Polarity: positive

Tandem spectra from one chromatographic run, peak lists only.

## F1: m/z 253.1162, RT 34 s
253.118:100 139.051:19 190.089:14 230.134:12 226.109:12 189.076:10 99.115:9 165.062:9 224.045:9 150.118:8 127.113:8 134.061:8 114.104:7 124.035:7 218.039:7 140.055:7 151.037:7 163.029:7

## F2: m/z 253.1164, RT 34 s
253.116:100 226.108:15 246.121:13 118.071:12 152.054:12 195.121:11 139.048:9 121.038:9 189.050:9 235.072:9 208.087:9 228.979:9 150.020:8 97.098:8 208.063:8 237.085:8 243.050:8 124.072:7

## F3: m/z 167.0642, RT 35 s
120.079:100 167.065:37 126.042:17 121.084:13 131.048:9 135.049:8 149.057:8 80.051:8 121.068:5 105.072:4 146.017:4 105.034:4 125.027:4 133.044:4 113.030:4 84.956:4 111.056:4 139.080:4

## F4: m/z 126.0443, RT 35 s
126.045:100 85.027:94 83.050:80 97.066:33 97.031:27 109.026:27 110.029:22

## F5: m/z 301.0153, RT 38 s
221.058:100 186.088:21 222.061:14 185.081:13 223.057:12 301.016:11 204.031:6 187.093:5 219.042:4 299.114:3 168.055:2

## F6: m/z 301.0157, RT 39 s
221.058:100 186.090:37 223.055:24 301.016:21 185.082:20 222.061:18 204.031:10 184.076:6 219.041:5 187.088:4 169.065:4

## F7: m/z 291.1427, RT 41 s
291.141:100 198.084:15 273.094:14 141.021:10 142.999:8 249.016:8 181.048:8 136.075:8 186.085:7 151.037:7 168.995:7 234.754:7 133.060:6 181.084:6 267.986:6 246.131:6 213.025:6 257.081:6

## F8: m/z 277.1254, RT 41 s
277.125:100 259.116:57 116.071:14 145.050:12 175.133:10 148.101:9 205.121:9 135.090:8 76.044:8 221.055:8 267.060:8 228.000:8 250.098:8 123.064:7 183.126:7 171.001:7 192.082:7 247.088:7

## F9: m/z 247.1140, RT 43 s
247.115:100 215.090:43 81.072:12 191.012:12 200.130:10 216.094:8 173.071:7 141.035:7 168.981:7 182.078:7 138.061:7 168.113:7 172.095:7 136.992:7 228.076:6 182.114:6 213.076:6 147.079:6

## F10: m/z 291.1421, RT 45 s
291.142:100 246.122:3 157.078:3 265.007:3 148.053:3 176.119:3 274.108:3 272.166:2 159.082:2 247.008:2 215.011:2 167.073:2 253.021:2 262.094:2 120.027:2 228.980:2 245.076:2 138.087:2

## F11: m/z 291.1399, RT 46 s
291.140:100 157.082:85 158.086:6 215.054:4 135.103:3 115.077:3 153.087:3 284.143:3 265.007:2 176.084:2 189.113:2 124.991:2 156.984:2 157.040:2 187.033:2 256.119:2 175.084:2 139.079:2

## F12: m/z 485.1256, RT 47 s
485.128:100 483.213:19 216.995:14 237.081:12 285.096:12 254.101:12 86.032:10 375.181:10 151.043:10 270.100:9 349.080:9 350.184:9 87.048:8 317.085:8 327.061:8 194.031:8 207.031:8 343.215:8

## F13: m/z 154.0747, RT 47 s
154.074:100 105.038:23 114.043:17 140.040:9 114.030:9 108.060:9 137.059:8 100.028:8 137.025:8 145.050:8 125.033:7 81.071:6 100.991:6 111.079:6 130.978:6 96.081:5 115.043:5 136.104:5

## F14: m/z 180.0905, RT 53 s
171.084:100 180.090:87 125.094:19 127.054:19 143.105:13 125.041:9 118.044:8 123.082:8 172.088:7 125.020:7 136.060:7 158.074:6 157.071:6 153.064:6 151.043:5 115.055:5

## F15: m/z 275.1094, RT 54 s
275.110:100 259.116:4 206.075:4 240.099:3 267.089:3 195.096:2 130.945:2 261.106:2 162.082:2 265.058:2 107.086:2 176.031:2 180.095:2 211.073:2 222.086:2 232.149:2 109.064:2 194.037:2

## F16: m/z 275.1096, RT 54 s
275.107:100 195.083:5 194.089:5 115.088:4 159.071:4 190.091:4 258.062:3 164.077:3 217.107:3 130.047:3 258.124:3 145.076:2 233.048:2 257.163:2 140.135:2 140.073:2 188.074:2 76.038:2

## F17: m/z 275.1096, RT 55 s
275.109:100 217.106:5 180.074:2 258.118:2 273.148:2 248.058:2 146.042:1 115.104:1 230.131:1 130.088:1 180.116:1 187.029:1 158.055:1 217.074:1 249.064:1 265.198:1 107.047:1 126.031:1

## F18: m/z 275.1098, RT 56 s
275.110:100 170.101:1 99.044:1 195.098:1 217.102:1 113.038:1 205.066:1 223.112:1 257.053:1 139.052:1 210.163:1 143.105:1 212.167:1 265.075:1 107.084:1 136.896:1 179.104:1 241.094:1

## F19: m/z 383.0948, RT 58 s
383.096:100 225.106:16 181.084:14 225.076:14 185.043:11 261.093:10 215.053:9 193.087:7 195.074:7 221.042:7 305.148:7 182.093:7 174.002:6 213.108:6 251.134:6 226.110:5 233.068:5 265.099:5

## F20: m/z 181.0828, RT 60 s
181.083:100 159.968:5 123.047:4 137.060:4 175.020:3 169.065:3 120.095:2 141.957:2 178.058:2 123.081:2 135.078:2 154.037:2 147.012:2 129.102:2 139.033:2 137.023:2 153.097:2 95.083:2

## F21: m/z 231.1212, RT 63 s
231.121:100 141.089:9 163.032:9 81.033:9 142.999:8 194.058:7 95.060:6 107.084:6 185.058:6 188.102:6 173.057:6 220.035:6 190.135:5 167.066:5 113.061:4 181.090:4 197.084:4 187.069:4

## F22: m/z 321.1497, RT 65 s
321.148:100 181.083:14 303.141:14 304.113:11 133.087:10 165.049:10 241.097:8 276.128:8 305.126:7 244.099:7 130.049:7 104.045:6 112.086:6 212.073:6 164.028:6 165.144:6 125.065:6 277.101:6

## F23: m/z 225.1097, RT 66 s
225.109:100 189.133:19 209.145:13 191.121:11 207.083:10 198.147:9 211.092:9 209.069:9 218.167:8 114.063:8 95.085:7 87.044:7 127.098:7 181.047:7 158.094:6 206.071:6 221.077:6 200.951:6

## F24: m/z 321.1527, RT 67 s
321.154:100 303.144:57 319.131:12 273.048:8 154.020:7 239.083:7 276.086:7 319.170:7 130.997:6 84.045:6 173.074:6 179.066:6 159.093:6 165.039:6 195.064:5 261.023:5 161.012:5 277.123:5

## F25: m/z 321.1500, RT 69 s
321.149:100 303.142:69 304.146:30 319.134:14 213.114:8 251.053:7 303.110:7 319.244:6 87.042:6 132.063:6 275.079:6 121.104:5 277.098:5 304.093:5 107.051:5 157.050:5 184.103:5 319.187:5

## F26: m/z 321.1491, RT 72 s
321.150:100 303.140:56 319.134:9 304.150:6 216.074:4 229.074:4 261.068:4 145.018:3 302.139:3 168.954:3 276.089:3 303.055:3 157.016:3 156.070:3 129.073:3 136.980:3 191.025:3 212.137:3

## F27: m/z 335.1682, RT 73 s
335.165:100 275.082:14 304.079:11 158.057:10 279.082:10 249.076:10 139.005:9 319.125:9 151.045:9 251.076:9 165.090:9 317.123:9 163.085:8 294.148:8 319.070:8 200.101:8 294.205:8 112.993:8

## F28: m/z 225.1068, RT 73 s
225.110:100 206.098:6 134.096:6 167.067:5 109.063:4 211.059:4 209.135:4 222.063:4 85.066:3 204.056:3 98.974:3 203.062:3 125.029:3 137.095:3 165.062:3 149.120:3 167.111:3 189.054:3

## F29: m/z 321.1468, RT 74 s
321.149:100 303.142:61 304.143:20 319.138:17 277.074:7 286.135:7 201.011:6 256.107:6 313.094:6 206.100:5 218.073:5 260.140:5 107.084:5 199.090:5 222.996:4 290.107:4 261.016:4 287.143:4

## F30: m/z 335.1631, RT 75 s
335.167:100 112.088:10 149.044:9 86.975:8 226.970:8 165.090:8 277.131:8 333.151:7 147.986:7 210.169:7 95.048:7 166.993:7 194.097:7 225.085:7 319.193:6 319.287:6 248.021:6 313.099:6

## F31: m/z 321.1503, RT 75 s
321.150:100 303.143:69 319.139:36 250.094:11 264.058:8 305.144:8 146.017:8 215.065:7 180.115:7 174.046:7 222.084:7 241.985:7 137.056:6 147.999:6 272.046:6 144.079:6 269.978:6 303.097:6

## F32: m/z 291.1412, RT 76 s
291.139:100 259.115:54 260.118:13 272.010:13 127.044:13 131.071:10 215.062:10 264.057:10 139.044:9 165.092:9 207.067:9 183.097:9 137.021:9 163.116:8 275.173:8 144.101:8 274.076:8 249.099:8

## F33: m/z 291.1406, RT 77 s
291.142:100 259.119:52 258.048:11 259.080:11 93.069:10 255.126:10 233.099:9 170.031:9 231.053:9 273.159:8 211.061:8 260.117:7 141.092:7 157.084:6 196.866:6 86.090:6 273.112:6 203.058:5

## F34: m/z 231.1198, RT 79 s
231.121:100 142.064:10 115.998:8 143.121:8 165.071:8 97.101:8 123.078:8 213.076:8 83.052:7 172.053:7 205.071:7 130.078:6 159.079:6 162.064:6 189.002:6 194.079:6 209.076:6 138.061:5

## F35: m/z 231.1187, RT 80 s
231.119:100 139.039:14 196.049:10 213.076:10 143.107:9 141.049:8 182.078:8 107.084:8 112.079:8 205.054:7 188.108:7 190.149:7 134.944:6 163.081:6 193.054:6 122.110:6 165.090:6 213.013:6

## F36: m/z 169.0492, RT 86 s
169.047:100 141.056:31 95.087:15 126.030:14 113.059:10 142.997:10 144.073:8 123.075:7 154.039:7 127.035:6 147.050:6 150.026:5 139.023:5 140.001:5 152.078:5 93.020:5 155.946:5 122.058:4

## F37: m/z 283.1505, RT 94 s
283.149:100 265.145:32 264.093:14 205.068:11 209.988:10 281.141:10 202.055:9 238.077:9 185.042:8 241.951:8 187.059:8 247.056:7 152.066:7 191.017:7 239.146:7 266.139:7 88.050:6 109.102:6

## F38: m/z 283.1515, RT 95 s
283.151:100 99.048:11 169.071:10 187.056:10 197.993:9 261.003:9 171.098:8 187.108:8 193.045:8 215.028:8 169.052:8 204.061:8 225.001:8 240.120:8 258.092:8 195.090:7 219.054:7 251.144:7

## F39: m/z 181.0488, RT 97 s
181.051:100 122.099:15 165.088:14 155.106:10 170.010:9 82.037:8 137.095:8 140.043:8 169.049:8 108.042:7 124.039:7 109.102:7 141.959:7 105.070:6 142.029:6 166.031:6 123.079:6 139.037:5

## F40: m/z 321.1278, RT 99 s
319.135:100 303.139:31 261.130:26 139.034:11 210.039:9 178.075:8 265.100:8 175.048:7 177.084:6 259.114:6 211.065:6 215.062:6 286.096:6 206.086:6 304.142:6 114.052:5 225.070:5 319.020:5

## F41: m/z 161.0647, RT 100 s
161.065:100 148.056:15 139.051:9 126.044:5 135.047:5 145.015:5 137.015:3 147.048:2 141.048:2 113.035:2 139.028:2 115.072:2 158.994:2 125.097:2 118.041:1 82.980:1 131.973:1 148.035:1

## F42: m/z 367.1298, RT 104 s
321.123:100 233.068:32 277.094:24 207.054:15 266.120:11 163.026:10 322.131:10 181.039:9 225.065:9 367.133:7 251.077:7 189.042:6 288.095:6 151.040:6 145.016:6 207.076:6 135.080:5 251.026:5

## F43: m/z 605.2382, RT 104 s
137.059:100 138.064:20 163.075:16 403.128:9 371.094:7 415.186:7 283.141:7 107.045:7 211.064:7 259.099:6 282.101:6 167.051:5 321.105:5 507.498:5 603.147:5 168.050:5 189.080:5 423.192:5

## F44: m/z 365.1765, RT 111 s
365.179:100 347.166:53 185.081:30 154.063:11 294.089:11 324.202:8 232.115:7 87.045:5 153.052:5 247.012:5 85.042:4 125.068:4 286.174:4 181.053:4 363.195:4 183.065:4 207.112:4 89.054:4

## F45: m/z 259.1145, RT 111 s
259.114:100 224.067:12 247.062:8 85.027:7 225.137:7 250.044:6 139.076:6 214.144:6 97.062:5 126.065:5 223.054:5 239.127:5 257.094:5 142.074:5 165.089:5 196.131:5 219.054:5 231.071:5

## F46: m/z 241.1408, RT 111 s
241.143:100 185.079:12 161.093:11 115.106:11 207.095:11 216.043:10 166.041:10 124.043:8 155.101:8 180.103:8 86.094:8 177.033:8 126.981:7 111.043:7 125.058:7 227.048:7 166.979:7 196.132:7

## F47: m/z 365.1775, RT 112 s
365.176:100 347.168:51 363.159:9 185.082:8 167.076:5 324.205:5 348.176:5 153.057:5 313.056:4 362.932:4 288.043:3 325.060:3 180.053:3 109.097:3 194.069:3 303.150:3 232.116:3 280.101:3

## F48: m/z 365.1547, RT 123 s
365.158:100 363.162:28 363.125:5 141.059:4 161.066:3 229.082:3 277.094:3 321.124:3 322.207:3 107.089:3 347.180:3 177.133:2 246.161:2 251.084:2 345.171:2 139.038:2 331.076:2 147.079:2

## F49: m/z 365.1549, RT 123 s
363.162:100 365.157:97 305.159:12 183.076:6 347.164:5 321.121:4 306.154:3 163.033:2 251.070:2

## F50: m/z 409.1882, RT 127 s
409.193:100 391.191:30 407.189:7 368.234:7 278.159:5 392.195:5 209.077:5 227.055:3 221.108:2 341.118:2 115.053:2 222.096:2 216.144:2 223.097:2 283.074:2 168.064:2 407.140:1 199.089:1

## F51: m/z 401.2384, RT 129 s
401.240:100 133.085:86 89.058:57 189.112:27 177.109:22 195.120:20 399.236:15 183.106:15 251.152:14 367.208:14 178.115:13 145.085:12 239.153:12 101.058:11 87.046:11 357.217:10 265.161:10 207.126:10

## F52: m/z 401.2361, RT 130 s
401.241:100 133.085:68 89.057:55 177.109:31 221.136:19 399.192:18 138.065:13 357.213:13 399.116:13 299.793:13 292.068:12 330.061:12 127.059:11 87.048:11 187.102:11 233.108:11 270.149:11 184.121:11

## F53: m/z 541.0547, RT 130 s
271.032:100 156.011:41 272.031:15 273.032:8 283.112:5 281.135:5 269.131:4 108.043:3 283.151:3 158.006:2 157.019:2 267.150:2 539.175:2 149.100:2 131.083:2

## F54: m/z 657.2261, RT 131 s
271.032:100 156.010:43 272.033:16 273.027:12 207.138:5 157.013:4 108.043:2 158.011:2

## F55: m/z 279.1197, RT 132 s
279.117:100 199.092:8 243.116:8 262.150:7 139.056:6 206.086:6 152.077:6 175.079:6 194.045:6 131.084:5 197.047:5 259.045:5 177.013:5 196.942:5 239.987:5 87.043:5 132.095:4 251.124:4

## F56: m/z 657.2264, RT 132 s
271.032:100 156.010:41 272.031:16 273.029:10 125.059:5 207.138:5 131.086:4 158.008:4 369.205:3 108.040:3 425.257:3 652.033:3 109.067:3 159.078:3 409.180:3 117.068:3 133.100:3 81.029:3

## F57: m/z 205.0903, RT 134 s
205.090:100 183.077:16 161.063:8 163.030:4 139.052:3 189.042:2 126.042:2 148.059:1 143.002:1 154.057:1 137.013:1 182.067:1 181.039:1 174.066:1 123.075:1 162.074:1 138.048:1 145.007:1

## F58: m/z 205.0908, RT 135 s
205.091:100 183.078:14 161.064:9 163.024:4 181.038:2 189.040:2 139.053:2 145.018:2 126.047:2 161.011:1 89.061:1 111.081:1 120.008:1 145.053:1 148.050:1 172.040:1 119.005:1 162.074:1

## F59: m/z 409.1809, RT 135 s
409.184:100 407.188:73 349.181:12 124.039:7 268.085:6 106.029:3 205.091:3 250.065:2 99.043:2 137.053:2 277.089:2 181.044:2 350.187:2 202.036:2 220.103:2 182.122:2 242.073:2 261.804:2

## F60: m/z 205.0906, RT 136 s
205.090:100 183.077:18 161.063:15 163.027:3 189.045:3 181.037:3 126.043:2 145.013:2 113.036:2 139.052:1 130.044:1 149.094:1 174.071:1 199.092:1 158.042:1 148.056:1 135.112:1 143.006:1

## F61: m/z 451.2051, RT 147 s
393.211:100 347.151:68 181.085:42 175.077:37 167.067:33 449.234:32 421.184:28 167.033:25 239.089:23 348.151:22 394.216:21 449.206:21 149.056:17 301.096:15 193.087:14 391.187:14 147.078:14 219.065:14

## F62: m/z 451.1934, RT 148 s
449.232:100 347.148:51 391.191:41 267.165:32 239.086:20 167.070:18 393.208:16 211.081:15 137.071:15 271.092:14 165.067:13 421.178:12 193.087:12 169.055:11 329.134:11 122.037:11 192.105:11 253.186:11

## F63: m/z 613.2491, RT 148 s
421.184:100 347.146:44 451.198:30 167.072:20 422.190:19 329.138:19 181.086:17 182.090:15 301.104:14 175.073:13 285.017:13 452.206:13 325.160:10 346.141:10 303.121:10 156.010:9 348.152:9 155.076:9

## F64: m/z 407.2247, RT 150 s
407.224:100 405.210:61 151.041:2 189.054:2 249.111:1

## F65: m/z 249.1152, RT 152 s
249.113:100 159.082:9 187.076:9 205.086:8 129.068:7 189.089:6 227.104:5 171.077:5 204.075:5 131.086:4 144.054:4 128.061:4 115.053:4 141.070:4 161.060:4 170.071:4 207.053:4 216.077:4

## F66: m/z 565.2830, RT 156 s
565.281:100 563.134:22 181.049:9 323.148:7 308.152:3 267.152:3 563.201:3 511.271:3 563.237:3 324.146:2 263.096:2 265.135:2 233.077:2 291.119:2 325.137:2 365.086:2 285.688:2 556.753:2

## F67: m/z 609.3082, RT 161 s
609.308:100 307.150:3 330.165:2 303.048:2 345.141:2 297.095:2 249.116:2 137.068:1 181.050:1 325.162:1 555.307:1 607.295:1 331.170:1 349.151:1 244.141:1 331.140:1 334.207:1 481.262:1

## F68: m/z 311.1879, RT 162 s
89.060:100 133.086:40 151.036:34 101.063:22 87.042:19 161.098:16 195.127:13 145.085:13 151.077:13 207.115:12 163.110:10 189.090:10 295.174:10 309.166:10 295.193:10 295.082:9 107.071:9 251.125:9

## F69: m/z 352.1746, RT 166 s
352.175:100 330.159:7 207.056:5 251.081:3 263.079:3 189.077:2 189.042:2 277.095:2 330.666:2 163.028:2 225.061:2 233.109:2 286.136:2 307.107:1 233.074:1 145.054:1 89.059:1 255.116:1

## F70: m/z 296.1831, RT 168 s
89.060:100 133.085:80 102.068:38 177.111:37 124.081:32 146.093:22 155.098:18 80.054:17 199.122:8 221.137:6 134.088:6 87.042:6 111.071:5 190.113:4 107.069:4 175.095:4 165.069:4 164.101:3

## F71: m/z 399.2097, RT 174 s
399.210:100 396.703:24 211.094:17 397.203:8 89.060:7 133.084:5 393.209:4 388.720:4 217.085:3 305.156:2 330.112:2 361.181:2 144.077:2 374.686:2 381.080:2 396.192:2 269.149:2 247.138:2

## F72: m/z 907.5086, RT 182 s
907.509:100 903.557:2 133.085:1 904.557:1 89.058:1

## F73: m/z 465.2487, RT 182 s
465.248:100 462.240:38 462.742:32 454.259:9 463.243:9 89.059:8 133.085:5 440.228:4 454.759:3 393.209:3 177.111:2 437.236:2 463.742:2 349.181:2 440.729:2 291.160:2 207.052:2 233.069:2

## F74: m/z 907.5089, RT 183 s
907.509:100 903.555:2 904.558:1 133.086:1
